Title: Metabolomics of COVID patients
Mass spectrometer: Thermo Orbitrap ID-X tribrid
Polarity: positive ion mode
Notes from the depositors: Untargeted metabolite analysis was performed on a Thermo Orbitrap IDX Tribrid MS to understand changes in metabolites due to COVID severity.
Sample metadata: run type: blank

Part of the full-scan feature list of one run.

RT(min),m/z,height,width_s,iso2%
1.74,118.9428,4.3e6,7,-
1.74,149.0235,4.6e6,9,-
1.76,84.9600,1.1e7,3,-
1.76,118.9429,3.7e6,2,-
1.83,84.9600,1.2e7,5,-
1.83,118.9428,4.3e6,4,-
1.87,84.9600,1.2e7,6,-
1.89,135.9455,8.6e6,3,-
1.93,84.9600,1.1e7,2,-
1.95,118.9428,4.5e6,8,-
1.97,135.9455,8.8e6,11,-
1.98,84.9600,1.2e7,5,-
2.02,163.9404,7.2e6,66,-
2.04,145.9298,3.5e6,25,-
2.05,84.9599,1.2e7,4,-
2.06,118.9428,5.0e6,6,-
2.10,149.0234,4.6e6,12,-
2.12,135.9456,8.2e6,2,-
2.14,84.9599,1.2e7,6,-
2.18,84.9600,1.2e7,1,-
2.19,149.0234,4.7e6,5,-
2.20,209.9644,4.1e6,5,3
2.20,194.9408,4.0e6,5,3
2.21,84.9600,1.2e7,3,-
2.26,84.9600,1.2e7,5,-
2.26,118.9428,4.4e6,4,-
2.30,84.9600,1.2e7,1,-
2.30,135.9455,9.0e6,13,-
2.31,118.9428,4.0e6,5,-
2.32,84.9600,1.1e7,3,-
2.32,149.0234,4.5e6,16,-
2.33,84.9599,1.2e7,3,-
2.39,84.9600,1.2e7,4,-
2.42,84.9600,1.1e7,2,-
2.42,118.9428,4.6e6,5,-
2.47,84.9600,1.2e7,5,-
2.47,135.9456,9.0e6,4,-
2.50,135.9456,8.4e6,3,-
2.52,84.9599,1.2e7,4,-
2.55,118.9429,4.0e6,3,-
2.55,84.9599,1.1e7,2,-
2.57,118.9428,4.7e6,7,-
2.59,84.9600,1.2e7,2,-
2.60,84.9599,1.2e7,3,-
2.60,135.9455,9.2e6,2,-
2.60,145.9298,3.6e6,11,-
2.61,84.9600,1.1e7,2,-
2.63,149.0234,4.3e6,26,-
2.63,118.9429,4.0e6,3,-
2.66,84.9600,1.2e7,4,-
2.66,135.9455,8.8e6,4,-
2.66,171.1494,3.9e6,13,-
2.68,118.9428,4.4e6,7,-
2.68,84.9600,1.2e7,2,-
2.68,135.9455,8.9e6,11,-
2.70,84.9600,1.1e7,2,-
2.72,84.9600,1.2e7,2,-
2.78,84.9600,1.2e7,6,-
2.78,118.9428,4.3e6,4,-
2.78,171.1494,3.6e6,2,-
2.82,84.9600,1.2e7,6,-
2.87,84.9600,1.1e7,2,-
2.87,135.9456,8.1e6,5,-
2.91,84.9600,1.2e7,5,-
2.93,135.9457,6.1e6,2,-
2.98,149.9611,6.1e6,5,-
2.99,84.9600,1.2e7,3,-
3.01,131.9507,3.8e6,3,-
3.02,149.9611,7.3e6,2,-
3.03,84.9600,1.3e7,3,-
3.06,171.1494,3.7e6,18,-
3.07,84.9599,1.2e7,1,-
3.08,84.9600,1.2e7,2,-
3.08,131.9507,4.5e6,3,-
3.10,84.9600,1.3e7,3,-
3.13,84.9600,1.2e7,2,-
3.13,131.9506,4.7e6,9,-
3.17,84.9600,1.2e7,2,-
3.18,84.9600,1.3e7,4,-
3.19,84.9600,1.3e7,2,-
3.21,84.9600,1.3e7,2,-
3.25,149.9612,5.4e6,3,-
3.25,131.9507,4.4e6,2,-
3.28,131.9506,4.4e6,4,-
3.31,84.9600,1.3e7,2,-
3.31,171.1494,4.1e6,18,-
3.34,84.9600,1.4e7,3,-
3.34,134.9589,3.9e6,6,-
3.37,84.9600,1.4e7,2,-
3.42,84.9600,1.4e7,5,-
3.42,134.9589,4.0e6,7,-
3.44,84.9600,1.3e7,2,-
3.45,131.9506,4.5e6,11,-
3.45,163.9768,1.8e7,24,-
3.45,171.1494,3.7e6,5,-
3.47,84.9600,1.3e7,2,-
3.49,116.9862,4.8e6,2,-
3.49,84.9600,1.4e7,4,-
3.51,171.1494,4.0e6,13,-
3.52,134.9589,4.3e6,9,-
